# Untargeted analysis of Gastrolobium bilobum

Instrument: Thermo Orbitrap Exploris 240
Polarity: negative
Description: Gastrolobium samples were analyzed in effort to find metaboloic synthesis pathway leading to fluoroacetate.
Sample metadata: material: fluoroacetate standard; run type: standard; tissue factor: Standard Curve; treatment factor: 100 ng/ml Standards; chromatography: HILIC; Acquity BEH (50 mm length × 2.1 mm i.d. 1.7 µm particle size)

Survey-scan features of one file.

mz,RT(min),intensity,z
115.0037,1.27,2.5e4,-
129.9758,1.28,2.6e5,-
101.9809,1.28,4.7e4,-
118.9307,1.28,3.9e4,-
216.0878,1.28,3.8e4,-
203.9368,1.28,3.0e4,-
314.9304,1.28,3.5e4,-
106.0284,1.28,3.0e4,-
202.9063,1.28,2.6e4,-
121.0394,1.28,3.3e4,-
262.9760,1.28,3.3e4,-
326.9034,1.28,3.0e4,-
213.9371,1.28,2.8e4,-
317.1117,1.28,3.4e4,-
288.9469,1.28,3.0e4,-
231.9398,1.28,2.4e4,-
201.9970,1.28,2.4e4,-
174.9542,1.29,2.5e4,-
82.0285,1.29,3.2e4,-
166.9937,1.29,2.8e4,-
270.9380,1.30,3.5e4,-
328.8102,1.30,2.4e4,-
250.9696,1.30,4.2e4,-
350.8605,1.30,2.9e4,-
103.0037,1.30,2.7e4,-
257.8566,1.30,3.2e4,-
174.9880,1.30,2.8e4,-
274.8798,1.31,3.7e4,-
297.9568,1.31,3.5e4,-
249.9223,1.31,2.5e4,-
160.9658,1.31,5.3e4,-
205.9324,1.31,4.3e4,-
229.9694,1.31,2.9e4,-
102.9378,1.31,2.8e4,-
155.8741,1.31,2.7e4,-
192.8405,1.31,2.5e4,-
312.9147,1.31,2.4e4,-
280.9668,1.31,7.7e4,-
178.9281,1.31,4.6e4,-
331.9253,1.31,4.5e4,-
